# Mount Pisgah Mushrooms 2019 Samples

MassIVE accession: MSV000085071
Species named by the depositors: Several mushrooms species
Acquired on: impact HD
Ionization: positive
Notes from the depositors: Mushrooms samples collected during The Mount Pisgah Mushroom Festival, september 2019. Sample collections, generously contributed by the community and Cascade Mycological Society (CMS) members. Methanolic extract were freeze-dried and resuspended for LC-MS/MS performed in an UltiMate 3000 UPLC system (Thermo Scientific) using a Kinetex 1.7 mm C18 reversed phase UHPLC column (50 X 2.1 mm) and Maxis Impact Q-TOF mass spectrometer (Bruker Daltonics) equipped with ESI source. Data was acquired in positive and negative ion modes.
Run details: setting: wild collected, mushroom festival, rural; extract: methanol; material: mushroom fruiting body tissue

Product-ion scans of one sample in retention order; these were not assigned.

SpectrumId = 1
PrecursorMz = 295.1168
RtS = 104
mass  int
67.021  3
84.015  14
91.025  9
103.027  9
107.021  5
118.039  2
119.023  8
119.048  3
120.055  100
121.061  5
129.044  3
129.078  2
130.025  3
131.025  10
136.052  42
137.053  2
146.037  2
147.041  4
149.038  3
158.909  2
166.065  13
170.075  4
171.076  2
184.092  3
186.072  8
187.079  3
188.053  4
189.056  6
204.084  2
212.090  6
221.147  6
230.102  3
232.082  5
248.115  6
249.118  2
278.085  2

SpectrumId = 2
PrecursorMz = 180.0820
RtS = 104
mass  int
77.010  6
91.025  5
93.041  5
97.941  6
103.027  58
104.031  5
108.018  4
120.055  100
121.037  12

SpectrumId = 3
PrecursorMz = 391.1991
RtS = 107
mass  int
86.067  4
97.000  2
111.020  2
116.044  9
121.053  2
128.082  7
150.068  5
152.083  2
164.085  10
170.061  2
170.098  3
182.096  2
194.062  3
194.102  3
196.079  2
196.117  3
210.096  3
212.112  13
213.114  3
214.131  2
216.107  5
229.136  4
230.123  100
231.125  10
242.085  6
248.138  6
258.120  2
307.154  34
308.157  3
309.166  6
337.161  5
355.177  26
356.177  5
373.190  6
374.186  2
391.194  2

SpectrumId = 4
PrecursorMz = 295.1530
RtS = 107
mass  int
82.036  2
84.015  4
86.069  5
91.026  12
103.029  7
105.038  2
110.042  2
118.040  3
119.024  25
119.047  6
120.056  30
121.058  6
129.044  2
135.093  4
136.052  100
137.054  8
149.039  3
166.066  4
170.074  5
184.095  2
186.072  7
188.051  3
189.053  3
202.105  2
230.102  13
232.081  7
248.107  3
249.114  3

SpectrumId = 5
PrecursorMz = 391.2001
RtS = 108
mass  int
97.001  2
110.072  3
114.028  3
116.044  11
128.083  4
144.042  2
150.067  4
164.088  12
168.082  3
170.060  6
170.094  2
174.052  2
180.079  2
182.100  2
194.060  3
194.099  8
196.114  4
198.095  2
212.111  18
213.114  3
216.106  8
229.138  8
230.122  100
231.126  10
232.131  2
242.088  3
248.135  7
307.153  27
308.157  6
309.165  5
337.163  4
355.181  19
356.181  5
357.192  2
373.188  10
391.203  2

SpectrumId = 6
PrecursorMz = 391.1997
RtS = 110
mass  int
85.000  3
86.067  3
99.017  3
114.029  2
116.045  10
124.054  2
128.086  2
138.032  3
144.041  2
164.086  10
170.060  3
184.082  4
185.076  2
194.061  4
194.098  3
196.080  2
196.116  3
212.113  14
213.112  4
216.106  2
229.142  4
230.123  100
231.126  13
242.088  5
248.134  5
307.153  32
308.157  5
309.170  6
310.171  2
337.165  4
355.177  29
356.180  6
357.188  3
373.190  7
374.192  3
391.194  3

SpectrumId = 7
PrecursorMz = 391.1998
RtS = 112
mass  int
62.022  2
84.999  2
86.067  2
114.029  2
116.044  9
122.034  2
128.081  2
138.028  5
140.084  2
145.027  2
150.069  3
161.047  3
164.085  9
168.083  5
170.063  3
194.099  6
198.096  3
210.092  2
212.112  16
214.125  2
216.103  2
229.140  6
230.123  100
231.125  6
242.086  7
248.135  6
249.147  2
260.103  2
288.914  2
307.153  28
308.160  4
309.168  4
337.167  5
355.177  30
356.187  8
373.190  8

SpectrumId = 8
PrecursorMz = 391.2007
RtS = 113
mass  int
86.066  5
98.065  2
110.035  3
114.028  2
116.045  10
126.032  3
127.015  3
128.081  2
152.048  2
164.085  10
168.084  2
170.062  4
170.096  3
178.110  2
182.098  2
184.079  3
194.061  2
194.096  4
198.098  3
212.110  15
213.110  3
214.123  3
216.106  4
229.136  4
230.123  100
231.127  8
242.087  7
248.136  4
307.154  33
308.158  5
309.174  3
337.170  4
355.179  25
356.179  3
373.191  3
374.194  4

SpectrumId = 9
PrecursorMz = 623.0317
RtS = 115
mass  int
289.931  7
331.944  10
333.937  4
351.950  8
353.947  5
393.963  20
413.971  14
415.966  13
455.983  16
457.981  5
475.991  22
477.985  41
540.004  94
541.007  9
558.016  31
623.032  100

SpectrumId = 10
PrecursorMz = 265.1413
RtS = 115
mass  int
84.016  5
95.057  4
103.026  15
104.029  9
110.044  7
119.041  4
120.055  100
121.059  5
129.075  4
132.952  4
133.059  6
136.041  10
147.041  5
157.077  5
176.990  5
189.053  8
193.033  5
203.089  6

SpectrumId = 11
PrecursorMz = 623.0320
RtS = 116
mass  int
125.966  4
289.933  6
331.943  11
351.951  7
353.945  4
391.968  5
393.964  19
413.970  10
415.969  11
455.983  15
457.978  5
475.989  20
477.986  36
478.981  4
540.004  90
541.007  10
558.015  26
623.032  100

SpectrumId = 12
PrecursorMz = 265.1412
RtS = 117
mass  int
103.027  14
120.055  100
121.057  11
129.077  4
130.976  4
134.916  3
135.021  3
136.038  5
147.021  2
148.987  2
161.036  3
162.045  4
164.050  4
175.015  3
189.077  3
214.911  2
220.116  3

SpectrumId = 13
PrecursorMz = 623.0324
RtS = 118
mass  int
125.966  4
287.934  5
289.931  6
290.915  4
291.925  4
329.951  4
331.943  11
351.953  8
353.946  5
393.964  19
413.970  14
415.966  14
455.983  20
457.977  6
475.989  21
477.985  35
540.005  91
541.004  9
558.016  29
623.031  100

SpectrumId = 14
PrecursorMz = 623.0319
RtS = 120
mass  int
269.923  4
289.931  7
290.914  4
331.944  9
351.951  9
373.954  4
393.964  18
413.971  12
415.968  10
455.982  15
457.981  7
475.989  19
477.985  33
478.986  4
540.003  92
541.008  9
558.015  30
623.031  100

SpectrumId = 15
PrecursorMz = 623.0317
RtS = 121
mass  int
287.936  4
290.916  4
331.943  10
351.951  7
393.963  20
413.970  13
415.965  12
455.984  14
457.978  5
475.990  19
477.984  34
540.003  86
541.007  10
558.015  28
623.032  100

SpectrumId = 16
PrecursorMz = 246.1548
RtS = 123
mass  int
69.039  1
84.013  1
84.052  5
84.999  100
86.001  4
86.067  17
129.079  3
132.078  2
144.078  8
162.091  2
187.079  5
228.118  1
246.156  12

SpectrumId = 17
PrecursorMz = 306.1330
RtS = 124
mass  int
84.050  6
113.091  5
119.049  6
130.041  13
132.056  16
144.057  18
146.037  35
159.069  14
170.038  11
188.052  100
189.054  16
205.079  10
244.142  8
245.073  7

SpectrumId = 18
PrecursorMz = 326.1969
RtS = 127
mass  int
70.034  31
71.036  9
84.052  8
98.033  6
110.046  5
126.029  10
129.078  5
142.924  6
165.059  5
183.131  6
203.041  6
211.128  6
229.138  100
230.142  10
326.194  11

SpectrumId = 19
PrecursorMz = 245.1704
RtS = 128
mass  int
69.038  7
70.034  4
84.052  12
84.999  94
86.003  9
86.067  100
87.071  4
105.040  4
110.045  5
129.078  6
144.078  10
183.060  5
187.059  8
214.042  4
215.087  3
216.090  3
228.065  6
243.090  8

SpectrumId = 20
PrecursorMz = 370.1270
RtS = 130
mass  int
84.051  2
110.044  2
120.058  2
127.061  5
129.075  4
135.005  5
140.044  2
143.009  1
155.061  6
161.025  1
169.111  2
175.100  2
178.052  100
179.053  11
185.076  2
206.048  8
229.139  4
238.078  59
239.081  6
240.085  2
240.118  2

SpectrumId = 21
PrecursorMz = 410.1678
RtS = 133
mass  int
91.025  6
117.044  6
119.024  5
124.992  7
125.999  5
127.008  89
128.010  6
135.057  5
137.036  5
163.054  13
164.086  6
181.066  8
185.079  8
186.085  8
203.045  11
212.111  6
217.062  17
219.078  7
230.122  17
231.041  10
243.080  14
244.083  5
245.059  15
245.096  5
247.038  24
249.053  13
261.093  5
263.070  19
274.117  7
289.088  12
307.099  48
308.103  10
323.186  7
366.175  100
367.178  20
368.177  5

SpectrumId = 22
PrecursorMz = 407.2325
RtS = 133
mass  int
86.067  5
91.025  8
119.023  9
124.991  5
127.008  100
137.036  6
145.042  5
163.054  13
164.085  13
181.065  8
185.081  8
186.087  6
196.114  6
203.046  17
210.095  5
212.110  12
217.062  17
219.080  4
230.123  33
231.042  13
243.079  21
245.060  15
247.038  32
249.055  13
263.071  20
263.107  5
271.077  7
274.116  5
289.087  14
307.100  48
323.186  27
324.188  4
353.197  6
366.176  81
367.177  8
371.209  7

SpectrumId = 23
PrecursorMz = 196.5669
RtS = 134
mass  int
65.006  3
91.024  6
103.027  2
105.043  3
110.032  4
115.028  3
117.048  3
118.987  4
121.003  9
125.998  2
127.007  13
131.026  4
135.022  3
135.991  8
136.993  3
149.010  4
150.067  3
170.057  2
171.000  4
177.014  2
179.014  100
180.016  14
182.000  2
186.089  4
188.025  2

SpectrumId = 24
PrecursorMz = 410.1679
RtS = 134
mass  int
91.025  5
117.045  6
119.024  6
124.992  9
125.999  4
127.008  100
128.010  7
129.003  5
137.036  5
163.054  13
164.084  10
181.067  5
185.080  7
186.084  5
203.046  13
210.096  4
212.111  9
217.063  14
219.076  4
230.122  24
231.043  6
243.079  13
245.060  12
247.039  23
249.055  12
263.071  16
271.078  4
274.116  4
289.087  10
307.100  39
308.104  7
323.183  9
324.187  7
366.175  70
367.178  14
368.176  4

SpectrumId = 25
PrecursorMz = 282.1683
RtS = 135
mass  int
71.053  1
95.032  2
99.053  3
110.045  11
122.046  2
127.086  4
152.071  2
165.081  4
208.140  1
209.147  6
218.148  2
221.149  8
222.150  1
236.160  100
237.162  13
238.173  2
282.167  11

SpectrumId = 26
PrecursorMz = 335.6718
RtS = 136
mass  int
84.051  11
199.079  5
215.121  8
227.121  4
241.120  4
255.130  4
256.157  4
263.131  11
266.136  5
269.130  50
270.135  5
278.136  5
283.129  48
286.105  5
292.135  28
307.676  20
308.175  10
321.673  96
322.174  29
322.677  8
335.671  100

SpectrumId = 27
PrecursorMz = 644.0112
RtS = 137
mass  int
199.096  1
269.129  5
270.130  1
278.136  1
283.129  7
292.134  2
306.135  1
307.676  6
308.176  2
321.674  18
322.177  9
335.671  100
336.173  32
336.673  3
337.178  1
417.187  2
422.176  2
464.192  2
611.281  3
644.011  7

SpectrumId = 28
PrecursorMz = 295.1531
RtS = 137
mass  int
81.041  1
84.015  2
84.052  4
86.068  2
91.026  10
109.037  2
110.045  7
116.043  1
117.031  1
118.038  1
119.024  18
120.027  3
120.055  1
121.039  2
121.077  1
129.077  4
130.083  1
135.051  1
136.052  100
137.055  8
138.061  1
139.032  1
141.079  1
167.050  1
223.136  1
260.055  1
276.152  1

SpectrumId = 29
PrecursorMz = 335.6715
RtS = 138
mass  int
84.051  9
199.080  10
215.120  6
227.123  5
254.125  6
255.131  5
256.158  4
263.131  12
266.136  6
269.131  72
270.136  6
278.137  4
283.128  66
286.106  6
292.135  30
307.675  23
308.178  6
321.673  100
322.175  26
322.677  8
335.671  91

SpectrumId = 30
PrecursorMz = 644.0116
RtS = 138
mass  int
129.076  2
171.096  2
191.084  7
199.091  5
217.071  2
228.116  7
244.078  2
251.136  3
258.131  2
269.132  7
270.132  3
283.126  9
288.143  13
289.147  3
292.133  5
307.674  7
308.116  2
308.174  2
315.158  2
321.674  19
322.173  10
335.672  100
336.173  38
336.675  2
340.140  2
357.163  3
378.153  2
417.194  3
422.174  6
436.187  2
442.218  2
464.184  9
514.713  2
611.277  2
627.301  2
644.012  15

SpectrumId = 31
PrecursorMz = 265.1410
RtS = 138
mass  int
70.033  10
72.049  6
77.007  2
84.999  34
86.005  2
93.041  2
98.958  2
103.025  10
104.033  3
105.006  12
116.044  18
117.044  3
120.055  100
121.057  11
124.058  2
129.057  2
129.076  3
136.040  2
144.078  5
148.018  2
149.038  3
153.188  2
161.034  2
164.051  2
166.066  2
168.993  2
175.096  2
204.124  2
207.048  5
250.130  2

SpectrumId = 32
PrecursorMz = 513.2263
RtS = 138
mass  int
70.032  6
86.066  7
102.026  8
110.044  5
127.021  6
132.041  20
136.050  8
159.066  4
171.056  5
174.056  8
182.059  5
186.063  5
189.070  7
192.068  100
193.073  10
198.107  6
201.107  6
209.086  5
211.130  4
215.120  8
217.066  12
217.099  8
229.136  4
237.109  7
243.118  13
244.117  11
261.129  16
265.103  5
283.121  6
284.149  11
291.138  13
294.169  5
296.144  6
333.156  11
351.166  62
352.171  25

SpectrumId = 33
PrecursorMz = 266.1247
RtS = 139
mass  int
70.033  6
77.006  5
79.023  3
84.052  4
84.999  100
86.002  5
91.026  2
94.041  2
100.963  2
103.027  2
104.031  3
105.006  28
106.011  3
110.044  3
112.062  2
116.044  4
120.055  12
121.057  10
123.020  6
129.054  4
129.078  3
136.038  5
144.079  14
150.985  2
153.078  2
167.003  2
176.981  2
204.119  2
207.047  13
213.106  2
220.116  3
241.114  2
242.111  2
248.114  4
253.149  3
266.122  5

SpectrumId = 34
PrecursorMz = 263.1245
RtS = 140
mass  int
70.033  8
84.051  6
84.999  31
91.027  2
93.043  1
95.030  1
98.961  1
103.027  14
105.007  7
112.060  1
116.045  17
119.024  2
120.030  1
120.055  100
121.058  12
123.020  1
144.077  3
167.005  1
207.047  5
244.044  1
248.115  2

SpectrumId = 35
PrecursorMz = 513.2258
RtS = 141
mass  int
70.033  2
85.000  2
86.068  3
88.009  2
102.027  5
114.029  6
130.024  2
132.040  20
133.043  2
146.058  5
162.059  2
164.071  2
169.113  2
174.055  12
175.062  2
182.060  2
192.068  100
193.071  9
197.110  6
203.086  3
213.107  2
215.121  2
227.122  2
229.103  2
243.119  9
255.119  4
261.130  20
262.134  4
273.132  3
284.140  2
291.145  6
333.154  6
351.167  95
352.168  13
353.174  2
513.222  2

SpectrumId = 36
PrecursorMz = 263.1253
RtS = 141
mass  int
70.034  11
84.055  2
85.000  3
103.027  10
105.006  2
110.045  2
116.045  25
117.046  1
120.055  100
121.059  7
129.078  1
131.061  1
152.049  1
162.032  2
207.045  2

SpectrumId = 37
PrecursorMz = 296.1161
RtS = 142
mass  int
70.035  9
95.031  11
110.044  9
125.999  21
127.008  15
129.077  6
136.052  8
139.026  14
154.112  27
161.025  68
162.032  15
163.040  8
169.072  7
173.052  18
175.043  7
176.047  6
185.079  100
186.086  29
187.078  11
188.052  11
195.049  81
196.050  6
198.105  9
218.013  9
218.052  10
228.112  56
229.072  14
230.076  7
242.109  52
243.113  8
251.112  21
264.106  28
270.137  7
271.140  7
273.111  24
286.053  9

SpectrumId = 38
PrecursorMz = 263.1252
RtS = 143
mass  int
70.033  5
77.009  1
84.051  2
86.066  1
91.026  3
93.041  1
103.027  12
104.031  2
116.045  29
117.047  1
118.038  1
120.055  100
121.058  7
167.006  2
172.090  1

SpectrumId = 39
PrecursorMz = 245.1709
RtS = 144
mass  int
69.038  12
70.032  2
77.009  2
79.026  2
84.015  13
84.050  8
86.067  100
87.067  2
95.021  2
105.043  3
110.049  2
115.027  2
124.061  2
129.041  2
132.079  5
137.049  2
139.977  2
141.077  2
158.074  2
177.992  2
183.072  2
187.055  2
197.079  3
211.073  2
215.089  3
229.068  2
243.086  5
243.159  2

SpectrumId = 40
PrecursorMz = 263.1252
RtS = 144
mass  int
70.033  5
84.052  1
91.025  2
93.041  4
103.027  12
104.031  1
105.018  1
110.045  2
116.045  29
120.055  100
121.058  10
129.078  1
263.122  1
